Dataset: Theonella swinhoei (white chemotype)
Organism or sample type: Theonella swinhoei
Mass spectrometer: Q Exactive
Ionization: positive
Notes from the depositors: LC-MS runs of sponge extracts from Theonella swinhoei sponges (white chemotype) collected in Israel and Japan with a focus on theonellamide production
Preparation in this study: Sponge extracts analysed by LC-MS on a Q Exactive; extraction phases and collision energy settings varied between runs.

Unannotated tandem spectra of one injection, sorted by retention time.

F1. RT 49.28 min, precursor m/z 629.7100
Product m/z  height
175.1329  20.06
227.2003  100.00
228.2038  20.17
264.2683  18.31
278.2838  60.40
285.0090  27.34
286.0095  16.14
287.0067  17.85
299.0612  22.90
300.0615  15.21
355.0693  20.09
356.0700  21.22
357.0676  22.68
499.2388  16.35

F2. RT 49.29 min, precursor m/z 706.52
Product m/z  height
227.2005  54.83
233.1745  24.46
278.2843  13.49
282.2789  14.07
294.2802  11.21
296.2943  9.12
307.2623  18.87
355.0705  7.84
361.0268  7.98
535.4719  100.00
536.4756  36.11
537.4864  14.89
605.2735  11.77
606.2759  8.12

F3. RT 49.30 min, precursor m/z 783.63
Product m/z  height
227.2005  100.00
228.2038  49.85
229.2066  5.90
255.2317  99.27
256.2350  60.50
257.2378  7.76

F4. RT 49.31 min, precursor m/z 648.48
Product m/z  height
157.1223  2.67
175.1330  5.81
227.2001  3.91
252.2685  3.38
255.2318  5.96
264.2682  44.78
265.2720  8.94
278.2839  100.00
279.2873  21.95
376.2507  3.04

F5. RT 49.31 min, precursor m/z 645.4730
Product m/z  height
149.0235  7.79
157.1221  12.77
171.1377  12.35
175.1329  27.25
227.2006  18.03
233.1745  8.78
264.2682  55.32
265.2719  6.65
276.2676  15.23
278.2839  100.00
279.2870  11.83
290.2838  15.73
309.2788  14.31
449.3044  5.08

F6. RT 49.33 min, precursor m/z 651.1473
Product m/z  height
157.1223  12.02
175.1329  28.71
227.2005  14.42
233.1747  11.01
243.0872  7.35
252.2682  7.95
255.2316  39.72
264.2683  100.00
265.2717  39.70
278.2839  60.21
279.2873  52.69
457.2642  20.19
485.1910  18.05
541.2554  8.89

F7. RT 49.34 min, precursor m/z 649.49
Product m/z  height
157.1222  4.21
175.1328  11.18
227.2004  7.15
233.1747  4.29
252.2683  4.21
255.2316  18.63
264.2683  74.22
265.2717  12.30
278.2839  100.00
279.2873  23.72
282.2782  2.66
362.2351  3.18
376.2509  2.75
457.2648  9.45

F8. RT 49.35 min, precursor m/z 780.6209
Product m/z  height
57.0707  2.88
59.0500  8.97
71.0864  3.50
149.0234  3.16
227.2006  100.00
228.2041  14.20
255.2318  93.02
256.2352  16.55

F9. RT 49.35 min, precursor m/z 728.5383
Product m/z  height
157.1224  8.72
175.1331  22.96
195.0031  9.77
233.1747  10.95
299.2578  10.11
307.2624  4.93
313.2731  10.89
340.3573  5.72
518.2852  4.28
534.2802  14.33
535.2825  4.96
537.4877  100.00
538.4911  64.21
539.4938  20.20

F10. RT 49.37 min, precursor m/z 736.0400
Product m/z  height
157.1223  31.79
175.1330  83.40
184.0733  42.70
227.2007  42.82
233.1744  30.57
278.2840  23.33
307.2623  24.71
313.2732  30.74
520.3011  50.54
521.3040  100.00
522.3032  64.36
523.3030  17.99
549.4879  47.97
551.5039  24.94

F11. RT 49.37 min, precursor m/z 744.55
Product m/z  height
157.1222  17.87
167.0555  21.08
175.1330  41.63
225.0428  25.44
227.2004  46.00
233.1745  18.42
285.0092  54.49
299.0615  68.36
300.0618  28.22
355.0696  62.55
356.0700  20.35
359.0281  100.00
360.0283  37.55
361.0259  23.79

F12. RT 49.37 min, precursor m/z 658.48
Product m/z  height
156.0324  3.39
157.1222  5.66
175.1328  13.75
227.2004  14.86
228.2038  3.85
233.1744  5.11
264.2684  20.95
276.2684  28.71
278.2839  100.00
290.2839  40.80
291.2876  4.02
307.2635  3.36
376.2517  3.02
464.2370  5.08

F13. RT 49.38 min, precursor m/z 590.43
Product m/z  height
173.0718  8.36
175.1329  100.00
176.1362  7.38
219.1743  7.17
227.2003  17.02
233.1744  42.58
251.1850  8.03
264.0650  8.20
321.1686  8.23
349.1421  8.82
362.1410  9.37
433.2724  22.46
573.5375  14.49
588.4428  14.81

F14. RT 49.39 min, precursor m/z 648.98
Product m/z  height
157.1224  2.81
175.1329  5.82
227.2005  4.50
233.1743  2.60
252.2690  3.45
255.2317  23.06
264.2684  78.81
265.2717  16.21
278.2840  100.00
279.2874  22.84
282.2797  2.07
362.2348  3.53
376.2516  2.37
457.2646  8.22

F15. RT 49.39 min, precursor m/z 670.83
Product m/z  height
149.0235  14.76
157.1225  9.77
175.1331  24.89
227.2006  100.00
233.1746  10.27
278.2838  6.62
285.0096  10.94
299.0615  10.19
355.0697  9.55
359.0283  8.73
485.1909  18.86
541.2534  15.05
590.5121  50.10
591.5153  20.85

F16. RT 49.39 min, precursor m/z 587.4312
Product m/z  height
133.0860  19.65
157.1223  37.21
175.1329  80.71
199.1690  13.34
227.2005  100.00
228.2039  78.17
229.2065  9.86
233.1745  24.67
264.0653  10.25
362.1393  9.62
457.2868  9.78
473.2816  18.32
569.4284  10.98
587.4395  60.50

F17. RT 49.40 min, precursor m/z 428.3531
Product m/z  height
57.0707  17.16
71.0862  2.22
98.9847  2.18
187.0754  100.00
188.0787  13.90
243.1378  7.67

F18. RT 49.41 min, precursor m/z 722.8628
Product m/z  height
157.1223  12.59
175.1329  34.11
227.2003  9.85
233.1743  13.59
278.2839  10.17
299.2578  14.97
307.2628  9.32
313.2733  36.21
413.2655  9.38
535.4720  100.00
536.4756  28.03
537.4871  12.90
549.4872  14.34
551.5038  14.40

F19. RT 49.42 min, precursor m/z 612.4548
Product m/z  height
149.0234  11.20
157.1223  16.60
175.1329  38.28
227.2005  100.00
228.2036  10.43
233.1747  13.44
264.2685  41.41
285.0095  14.84
299.0615  18.81
355.0702  15.15
356.0701  8.23
443.1765  9.88
499.2400  22.16
500.2433  8.67

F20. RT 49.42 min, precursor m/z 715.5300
Product m/z  height
175.1329  14.61
184.0732  10.04
195.0838  25.54
227.2004  39.67
299.1096  11.64
301.1258  8.95
331.0819  8.78
464.2369  14.86
504.2687  15.09
520.3003  100.00
521.3035  40.65
522.3014  10.41
658.3146  23.91
659.3171  12.23

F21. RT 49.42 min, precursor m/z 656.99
Product m/z  height
149.0230  6.46
156.0325  7.72
157.1223  23.99
159.1379  5.27
175.1328  53.42
176.1365  5.95
227.2004  100.00
228.2038  15.45
233.1744  23.86
278.2841  6.51
290.2838  36.55
291.2170  5.36
307.2621  8.67
576.4966  5.58

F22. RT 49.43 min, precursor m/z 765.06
Product m/z  height
175.1331  2.80
199.1694  2.55
227.2004  96.48
228.2038  17.49
255.2316  100.00
256.2351  20.23
257.2378  2.31
283.2626  2.66
342.2997  5.76

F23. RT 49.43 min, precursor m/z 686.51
Product m/z  height
149.0234  51.71
157.1223  31.47
175.1329  75.49
223.0634  35.74
225.0426  43.53
285.0093  71.34
299.0616  94.48
355.0695  100.00
356.0700  37.18
359.0283  64.01
590.5118  90.67
591.5139  30.76
604.5253  75.20
605.5317  47.66

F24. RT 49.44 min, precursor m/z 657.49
Product m/z  height
149.0233  6.99
156.0325  6.68
157.1222  28.22
175.1329  66.70
176.1362  7.97
227.2004  100.00
228.2041  17.21
233.1747  26.34
278.2839  8.93
290.2840  43.21
291.2154  6.41
291.2878  8.85
307.2629  11.02
464.2373  8.17

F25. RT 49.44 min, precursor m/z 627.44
Product m/z  height
175.1330  15.92
223.0638  20.57
225.0426  16.37
227.2005  100.00
278.2841  14.60
285.0093  35.82
299.0616  33.13
355.0695  40.72
356.0697  15.70
359.0280  24.45
431.2580  23.94
461.3049  39.18
527.3878  12.25
571.3786  12.71

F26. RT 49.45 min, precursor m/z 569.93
Product m/z  height
133.0861  8.48
149.0234  10.27
157.1225  12.05
175.1329  23.89
227.2005  100.00
228.2041  20.53
233.1741  6.26
257.2470  5.54
264.2686  8.76
278.2847  8.29
283.2628  5.05
309.2777  10.79
493.2027  6.64
507.3845  4.74

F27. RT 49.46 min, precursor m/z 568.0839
Product m/z  height
133.0860  5.21
149.0233  6.43
157.1223  10.24
175.1330  16.93
227.2004  100.00
228.2038  11.38
238.2529  9.09
239.2561  6.87
257.2472  11.86
264.2683  7.22
278.2838  8.16
309.2781  5.69
425.8273  7.02
493.2039  5.44

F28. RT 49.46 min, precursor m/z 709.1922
Product m/z  height
149.0235  6.08
157.1223  15.30
175.1329  33.76
184.0734  5.72
227.2005  26.20
233.1745  14.77
282.2794  5.71
299.2578  23.69
307.2628  8.27
313.2732  23.86
535.4712  7.99
537.4877  100.00
538.4911  44.26
539.4941  8.59

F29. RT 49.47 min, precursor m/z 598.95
Product m/z  height
133.0861  14.78
149.0234  21.53
157.1223  42.85
175.1329  100.00
176.1365  9.35
226.2530  22.08
227.2004  43.53
233.1747  38.55
238.2529  29.57
255.2316  45.21
271.2628  14.04
299.0611  9.83
354.2989  9.16
579.5453  14.50

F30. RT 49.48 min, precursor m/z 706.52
Product m/z  height
149.0234  48.75
157.1224  24.68
175.1330  55.32
184.0734  100.00
227.2005  50.68
233.1740  18.42
264.2683  7.95
278.2842  16.16
282.2785  15.15
307.2624  15.64
535.4721  30.40
536.4753  13.02
537.4869  9.72
605.2752  8.51

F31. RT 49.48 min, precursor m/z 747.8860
Product m/z  height
157.1223  38.82
175.1330  100.00
184.0734  72.80
227.2005  59.62
233.1746  46.75
255.2318  33.03
299.0614  27.47
307.2628  34.03
328.2845  98.05
342.3002  36.47
359.0280  24.02
360.0288  23.00
361.0259  33.30
561.4883  24.33

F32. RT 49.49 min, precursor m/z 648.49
Product m/z  height
175.1328  3.26
255.2315  13.45
264.2683  87.79
265.2717  18.18
278.2839  100.00
279.2873  20.91
280.2914  2.13
362.2355  2.70
376.2517  2.91

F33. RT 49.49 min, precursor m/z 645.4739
Product m/z  height
149.0235  2.86
157.1226  7.28
175.1329  18.24
227.2007  8.52
233.1746  6.42
264.2683  63.28
265.2718  3.25
276.2681  5.56
278.2840  100.00
279.2873  11.01
290.2834  4.93
307.2628  3.72
309.2790  3.68
376.2500  4.51

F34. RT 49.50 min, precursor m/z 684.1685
Product m/z  height
149.0234  47.27
157.1224  40.89
175.1330  97.02
225.0430  33.98
233.1745  40.41
264.2682  36.30
278.2842  51.56
285.0094  69.48
299.0616  75.63
355.0698  100.00
359.0277  71.88
602.5117  36.82
604.5276  90.09
605.5291  42.90

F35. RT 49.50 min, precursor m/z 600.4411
Product m/z  height
175.1330  100.00
176.1359  9.03
227.1997  14.11
233.1745  42.50
255.2316  28.22
256.2346  8.39
257.2465  9.06
271.2629  13.12
291.2155  9.92
299.2920  10.60
307.2625  8.11
473.2815  27.10
529.3434  13.83
580.5482  8.07

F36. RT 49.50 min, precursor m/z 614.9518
Product m/z  height
175.1330  46.95
227.2005  73.29
228.2039  16.49
233.1747  19.93
264.2683  100.00
265.2718  21.45
282.2790  6.21
298.3105  5.16
299.0609  8.58
300.0618  5.81
301.0596  5.35
307.2629  6.41
362.2354  11.13
572.5377  5.62

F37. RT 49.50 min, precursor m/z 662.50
Product m/z  height
175.1329  2.89
227.2005  3.13
264.2684  15.33
265.2724  3.09
276.2686  7.99
277.2719  2.16
278.2841  100.00
279.2874  22.45
290.2841  6.14
291.2870  2.00
292.2993  6.49
376.2509  3.46

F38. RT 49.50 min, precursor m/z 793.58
Product m/z  height
167.0338  30.83
175.1330  100.00
184.0731  19.47
199.1693  21.73
225.0422  15.33
227.2003  37.40
233.1747  41.31
255.2318  21.46
278.2840  19.65
299.0611  18.47
307.2628  47.53
309.2781  15.86
313.2732  29.22
537.4870  13.51

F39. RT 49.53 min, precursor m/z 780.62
Product m/z  height
167.0342  5.48
175.1326  3.30
184.0734  2.02
199.1693  67.53
200.1726  7.71
227.2005  99.90
228.2038  15.55
255.2317  100.00
256.2350  16.17
283.2629  78.47
284.2663  16.10
307.2633  2.10
522.5234  8.78

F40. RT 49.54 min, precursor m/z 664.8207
Product m/z  height
175.1328  5.22
227.2003  3.82
233.1747  2.36
264.2683  75.63
265.2717  14.76
266.2839  2.28
278.2839  100.00
279.2873  25.02
280.2910  2.03
359.0286  4.66
362.2353  2.73
376.2517  3.37
532.5094  3.41

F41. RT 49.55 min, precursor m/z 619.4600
Product m/z  height
133.0864  17.90
157.1223  45.83
175.1330  100.00
176.1362  11.35
227.2004  90.19
228.2043  9.86
233.1745  39.43
264.2679  9.88
268.2633  12.05
282.2784  16.72
294.2787  10.70
307.2627  10.58
522.5247  9.92
603.5456  23.54

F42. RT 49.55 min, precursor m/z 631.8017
Product m/z  height
157.1226  12.88
175.1329  31.98
195.0838  10.03
227.2004  17.26
228.2037  6.79
233.1742  10.75
255.2316  69.34
264.2683  100.00
265.2720  18.40
278.2839  65.04
279.2875  19.13
389.1590  10.60
456.2568  8.48
457.2639  57.03

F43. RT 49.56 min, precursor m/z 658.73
Product m/z  height
157.1223  5.13
175.1329  12.06
227.2004  14.76
228.2038  4.49
233.1746  4.80
264.2682  23.41
276.2684  27.54
278.2839  100.00
290.2838  33.11
291.2875  2.50
307.2623  3.79
376.2516  3.60

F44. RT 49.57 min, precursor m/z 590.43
Product m/z  height
175.1328  100.00
176.1359  9.11
227.2003  15.55
233.1744  43.77
234.1776  7.62
250.2524  7.98
264.0659  9.64
307.2616  10.67
362.1385  9.62
367.2255  9.95
433.2723  8.76
572.5381  9.11
573.5413  13.79
588.4404  11.71

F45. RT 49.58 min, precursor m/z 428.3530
Product m/z  height
57.0708  16.61
98.9846  2.10
187.0755  100.00
188.0788  14.01
243.1379  6.44

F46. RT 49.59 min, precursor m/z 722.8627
Product m/z  height
157.1223  33.69
175.1330  80.37
227.2005  100.00
228.2040  55.62
233.1745  32.10
255.2318  83.25
256.2351  62.35
313.2732  93.75
413.2662  33.08
535.4725  93.95
537.4881  39.48
549.4877  39.50
551.5034  75.15
552.5060  30.20

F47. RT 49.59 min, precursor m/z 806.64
Product m/z  height
175.1329  4.59
199.1693  96.29
200.1725  13.09
227.2004  23.11
228.2037  3.33
255.2316  13.57
281.2473  5.94
307.2632  3.15
309.2785  100.00
310.2817  22.05
313.2732  2.95
413.2661  4.50
414.2691  4.60
537.4871  4.05

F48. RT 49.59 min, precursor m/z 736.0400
Product m/z  height
175.1329  3.78
227.2004  97.17
228.2037  12.59
255.2316  100.00
256.2348  15.30
549.4880  3.01

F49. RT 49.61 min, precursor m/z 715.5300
Product m/z  height
149.0234  11.21
157.1223  15.89
175.1329  40.11
184.0733  59.86
187.0754  6.76
195.0841  8.16
227.2004  100.00
228.2042  13.83
233.1747  17.50
307.2627  11.38
363.2876  7.09
520.3003  40.23
521.3036  13.85
658.3159  7.90

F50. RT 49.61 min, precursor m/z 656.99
Product m/z  height
149.0236  6.87
157.1224  27.42
159.1380  4.39
175.1329  62.60
176.1367  7.14
199.1689  7.26
227.2005  100.00
228.2040  13.06
233.1747  28.08
278.2843  6.96
290.2840  20.84
291.2170  7.03
307.2628  9.58
367.2670  5.21

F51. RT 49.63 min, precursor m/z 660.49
Product m/z  height
157.1221  2.16
175.1330  5.16
227.2005  4.50
264.2685  11.85
276.2685  12.72
277.2717  2.89
278.2840  100.00
279.2876  10.03
290.2839  24.29
291.2870  5.07
292.2993  7.96
376.2522  3.34

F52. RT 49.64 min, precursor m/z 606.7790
Product m/z  height
133.0861  29.54
149.0235  11.26
157.1224  45.95
169.0264  14.18
175.1330  100.00
227.2006  19.37
233.1746  35.40
256.2634  33.69
268.2635  34.35
270.2791  22.94
282.2789  25.24
285.0100  12.40
309.2779  14.64
591.5464  41.36

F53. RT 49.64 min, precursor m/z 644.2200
Product m/z  height
133.0861  10.79
157.1222  13.40
175.1330  40.41
227.2004  8.54
233.1750  13.94
255.2322  13.00
264.2683  17.33
270.2798  4.88
276.2685  9.45
278.2840  100.00
279.2878  18.03
290.2842  18.21
292.2997  7.68
307.2622  10.02

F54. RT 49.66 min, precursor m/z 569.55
Product m/z  height
133.0861  4.21
149.0233  4.86
157.1224  7.74
175.1330  15.12
227.2004  57.28
228.2038  9.41
233.1747  4.84
257.2473  100.00
258.2506  18.57
275.2578  5.15
284.2956  2.91
285.2784  14.21
286.2820  3.27
309.2795  4.17

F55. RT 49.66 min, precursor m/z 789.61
Product m/z  height
175.1332  4.24
184.0735  3.26
199.1693  100.00
200.1725  12.66
227.2002  7.07
233.1743  2.22
264.2683  3.89
282.2789  2.22
307.2627  4.06
309.2785  98.93
310.2818  23.29
418.2705  2.20
436.2848  2.08

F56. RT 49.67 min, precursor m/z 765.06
Product m/z  height
175.1329  6.47
184.0734  6.68
199.1692  81.64
200.1724  12.17
227.2005  28.61
228.2040  5.82
255.2314  28.76
256.2348  6.38
283.2628  100.00
284.2660  20.97
285.2689  3.05
307.2630  2.93
342.2998  31.74
343.3033  8.56

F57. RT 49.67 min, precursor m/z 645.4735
Product m/z  height
157.1225  9.16
171.1382  3.89
175.1329  23.46
227.2004  9.76
233.1741  6.38
264.2684  40.48
278.2840  100.00
279.2872  18.20
290.2837  7.71
291.2873  4.04
292.2995  6.06
307.2632  5.61
309.2796  4.48
376.2511  3.62

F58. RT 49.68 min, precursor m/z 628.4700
Product m/z  height
175.1330  16.00
227.2005  100.00
228.2041  15.20
264.2684  29.88
278.2840  52.20
285.0092  17.64
299.0615  15.15
355.0698  17.96
431.2577  32.67
461.3047  48.36
462.3087  19.84
487.3203  12.35
527.3894  17.03
571.3785  15.28

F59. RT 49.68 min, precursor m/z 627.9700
Product m/z  height
175.1330  15.25
227.2004  100.00
228.2038  15.23
264.2683  16.08
278.2841  23.38
285.0093  20.83
299.0613  19.26
355.0695  22.11
359.0280  12.45
431.2581  33.67
461.3046  46.78
462.3079  18.92
527.3874  15.45
571.3790  15.31

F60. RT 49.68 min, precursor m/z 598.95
Product m/z  height
133.0860  14.54
149.0234  19.04
157.1224  46.07
175.1329  100.00
226.2531  19.53
227.2005  28.81
233.1746  39.28
238.2529  27.00
255.2317  42.60
257.2473  59.81
271.2629  46.39
285.2782  32.10
299.2943  27.22
579.5455  14.75

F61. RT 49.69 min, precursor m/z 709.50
Product m/z  height
149.0235  3.70
151.1482  6.55
157.1223  7.76
175.1329  18.95
184.0733  3.72
227.2005  12.26
233.1749  8.40
282.2787  3.02
299.2578  11.59
313.2736  13.21
314.2764  3.34
537.4879  100.00
538.4911  40.89
539.4945  7.18

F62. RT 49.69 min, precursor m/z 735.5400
Product m/z  height
227.2005  94.68
228.2038  10.05
255.2317  100.00
256.2350  12.12

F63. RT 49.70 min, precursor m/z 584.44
Product m/z  height
149.0234  2.44
157.1224  2.95
171.1380  6.94
175.1330  7.07
227.2005  100.00
228.2038  16.60
233.1746  2.58
257.2473  29.64
258.2506  2.35
271.2628  9.15
283.2628  2.65
285.2785  13.10
309.2787  8.27
473.2811  3.62

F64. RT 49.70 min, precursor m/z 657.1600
Product m/z  height
149.0235  8.31
157.1224  39.14
159.1381  10.03
175.1330  87.55
176.1364  8.90
227.2005  100.00
228.2040  15.28
233.1746  37.62
251.1842  5.69
290.2847  10.57
291.2162  7.54
307.2632  11.31
309.2270  5.57
367.2672  6.47

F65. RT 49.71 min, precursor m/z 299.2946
Product m/z  height
55.0551  13.51
57.0708  100.00
69.0707  34.47
71.0863  69.92
81.0705  19.29
83.0862  33.62
85.1018  42.87
89.0603  31.03
95.0861  21.56
97.1017  28.74
103.0760  9.69
109.1017  13.68
187.0755  23.73
271.2632  16.54

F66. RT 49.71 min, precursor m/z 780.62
Product m/z  height
175.1333  2.17
199.1694  83.74
200.1727  11.10
227.2006  31.76
228.2039  5.33
255.2319  32.10
256.2352  5.78
283.2631  100.00
284.2664  18.63

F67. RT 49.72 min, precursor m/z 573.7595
Product m/z  height
133.0861  8.85
149.0233  6.63
157.1223  23.28
159.1379  4.57
171.1379  60.40
175.1329  49.22
176.1361  4.64
227.2005  44.48
228.2035  3.62
233.1741  17.70
255.2318  4.19
283.2629  100.00
291.2165  3.29
399.3109  4.23

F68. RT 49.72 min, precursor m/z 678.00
Product m/z  height
157.1225  3.48
175.1330  8.97
233.1749  4.03
259.2416  2.75
264.2685  10.21
276.2684  9.31
278.2840  100.00
279.2875  14.49
290.2839  43.21
291.2875  10.19
292.2993  10.77
376.2520  3.44
544.5096  2.81
546.5211  4.41

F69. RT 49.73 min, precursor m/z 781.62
Product m/z  height
175.1331  3.45
199.1694  85.11
200.1727  13.53
227.2006  33.64
228.2040  5.90
255.2318  33.15
256.2349  6.97
283.2630  100.00
284.2664  23.49
285.2691  2.11
522.5243  2.34

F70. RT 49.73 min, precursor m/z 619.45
Product m/z  height
133.0860  18.29
157.1224  43.92
175.1330  100.00
176.1363  11.60
227.2002  58.11
228.2036  10.14
233.1748  33.06
255.2317  12.96
264.2676  10.11
282.2807  16.88
283.2626  8.57
294.2786  12.71
307.2632  13.72
603.5449  18.95

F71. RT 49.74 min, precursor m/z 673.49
Product m/z  height
199.1692  4.57
227.2005  100.00
228.2038  16.85
233.1746  8.42
264.2677  3.62
276.2681  4.46
278.2841  24.16
283.2632  3.18
290.2840  15.56
307.2630  7.64
357.0685  3.22
544.5085  4.53
591.5148  13.85
592.5210  6.54

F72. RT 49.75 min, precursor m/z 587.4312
Product m/z  height
133.0860  8.94
157.1223  17.91
171.1379  24.78
175.1329  39.89
227.2004  43.55
228.2039  33.30
233.1742  11.49
257.2473  100.00
258.2507  21.11
285.2784  51.07
286.2817  11.33
309.2785  27.78
310.2817  10.15
587.4377  18.87

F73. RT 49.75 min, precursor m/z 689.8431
Product m/z  height
149.0234  17.36
157.1224  12.30
175.1330  31.81
176.1363  3.46
184.0734  100.00
227.2004  14.81
233.1745  12.90
268.2633  3.35
278.2840  10.68
282.2788  12.36
283.2625  4.49
290.2837  6.97
299.0611  3.80
307.2628  4.62

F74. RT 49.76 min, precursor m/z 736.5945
Product m/z  height
57.0707  2.01
59.0500  5.08
95.0860  2.50
227.2005  100.00
228.2039  15.03
255.2317  94.24
256.2351  16.60

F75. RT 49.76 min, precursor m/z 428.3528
Product m/z  height
57.0708  18.37
71.0862  2.86
81.0705  2.17
95.0861  2.02
98.9847  2.65
187.0754  100.00
188.0787  14.00
243.1377  5.79

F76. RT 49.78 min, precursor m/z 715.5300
Product m/z  height
149.0235  10.97
157.1224  14.81
175.1330  35.28
184.0734  100.00
185.0774  3.77
187.0754  4.35
199.1694  4.04
227.2005  91.60
228.2040  10.96
233.1747  15.92
291.2158  3.81
307.2623  8.09
309.2782  5.02
520.3013  8.58

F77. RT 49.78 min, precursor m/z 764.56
Product m/z  height
175.1329  15.27
184.0734  20.69
199.1693  79.30
200.1727  13.23
227.2005  57.91
228.2039  10.25
255.2317  60.79
256.2350  12.38
283.2629  100.00
284.2663  22.35
307.2620  7.26
328.2845  11.15
342.3000  89.26
343.3034  23.00

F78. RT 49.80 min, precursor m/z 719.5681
Product m/z  height
57.0707  4.25
59.0500  10.83
71.0862  3.00
81.0704  2.49
95.0861  3.56
109.1016  2.46
227.2004  100.00
228.2038  16.17
255.2316  96.63
256.2351  17.64

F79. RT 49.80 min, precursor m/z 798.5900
Product m/z  height
167.0339  100.00
168.0373  7.75
175.1329  10.46
184.0730  5.22
227.2005  12.88
228.2041  3.76
233.1749  3.72
255.2318  2.43
279.1581  2.54
299.0609  2.26
307.2633  8.10
536.5389  3.68

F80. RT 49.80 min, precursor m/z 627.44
Product m/z  height
175.1331  12.72
227.2005  100.00
278.2838  17.21
285.0094  22.00
299.0614  15.61
355.0697  21.59
359.0283  12.11
431.2580  33.11
432.2618  12.33
449.3043  11.45
461.3045  43.95
462.3082  15.27
527.3889  17.24
571.3787  15.91

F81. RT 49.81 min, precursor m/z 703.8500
Product m/z  height
149.0234  6.58
157.1222  6.39
175.1329  14.93
184.0733  100.00
225.0426  5.47
227.2003  10.80
278.2839  5.49
282.2788  5.83
285.0092  11.49
294.2788  7.61
299.0612  10.15
307.2628  5.49
355.0694  12.79
359.0277  12.68

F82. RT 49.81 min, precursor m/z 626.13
Product m/z  height
175.1330  22.58
223.0634  17.50
227.2004  100.00
278.2841  16.93
285.0094  29.64
299.0614  29.13
355.0695  37.13
359.0285  19.95
431.2579  49.54
449.3052  15.52
461.3048  64.75
462.3081  16.35
527.3876  25.42
571.3787  27.51

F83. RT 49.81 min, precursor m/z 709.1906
Product m/z  height
149.0234  9.52
151.1482  5.99
157.1223  12.84
175.1329  35.13
184.0733  6.63
227.2003  20.12
233.1746  17.43
299.2574  12.90
307.2627  6.14
313.2732  15.32
413.2663  8.56
537.4876  100.00
538.4911  50.63
539.4940  7.92

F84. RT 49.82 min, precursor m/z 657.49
Product m/z  height
149.0236  5.02
157.1224  26.25
159.1377  5.74
173.1321  15.77
175.1329  61.77
176.1366  5.40
227.2005  100.00
228.2038  19.37
233.1747  25.10
278.2840  6.98
290.2842  9.70
291.2177  4.77
307.2621  6.25
357.2431  4.68

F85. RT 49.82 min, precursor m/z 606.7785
Product m/z  height
133.0860  28.93
157.1223  41.53
169.0259  14.15
171.1380  13.85
175.1329  100.00
191.1429  18.19
227.2001  18.30
233.1745  33.37
256.2629  11.41
268.2634  11.49
307.2626  11.98
309.2785  19.42
495.2651  36.79
591.5480  14.51

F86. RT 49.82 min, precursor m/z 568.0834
Product m/z  height
157.1223  6.59
175.1329  12.08
224.2376  5.73
227.2004  57.91
228.2037  6.45
233.1747  4.21
238.2526  11.29
257.2472  100.00
258.2506  9.11
275.2577  4.19
278.2839  6.45
285.2781  14.77
309.2789  5.55
425.8271  6.17

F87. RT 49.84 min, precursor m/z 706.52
Product m/z  height
227.2003  100.00
233.1744  56.79
278.2838  22.03
282.2784  31.67
291.2161  16.46
294.2789  15.48
296.2940  27.73
299.0612  17.52
307.2621  36.60
313.2732  16.43
357.0665  18.55
535.4727  24.51
537.4865  31.25
690.5292  18.71

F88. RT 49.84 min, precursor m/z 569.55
Product m/z  height
133.0861  3.56
149.0233  6.02
157.1225  6.55
175.1329  13.68
227.2004  53.91
228.2037  9.90
233.1740  4.53
257.2472  100.00
258.2507  19.12
275.2580  6.41
278.2840  4.04
285.2780  14.76
286.2811  3.75
309.2798  4.65

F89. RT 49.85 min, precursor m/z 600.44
Product m/z  height
171.1380  57.28
175.1330  28.64
176.1366  3.59
227.2003  5.29
233.1746  13.31
255.2316  10.70
257.2476  10.33
271.2628  9.69
285.2784  7.31
299.2946  7.27
307.2628  3.73
309.2786  100.00
473.2821  3.63
580.5490  3.81

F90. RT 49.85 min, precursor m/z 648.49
Product m/z  height
157.1225  2.61
175.1329  5.21
264.2684  65.48
265.2718  13.39
278.2840  100.00
279.2874  21.53
362.2339  2.33
376.2511  2.75
535.2967  2.98

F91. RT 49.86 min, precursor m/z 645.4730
Product m/z  height
157.1223  12.72
171.1380  6.54
175.1329  31.69
227.2005  10.57
233.1746  9.33
264.2683  38.57
278.2840  100.00
279.2875  13.34
290.2840  7.92
292.2990  6.30
309.2784  9.59
479.2341  7.25
535.2968  20.32
591.3601  13.60
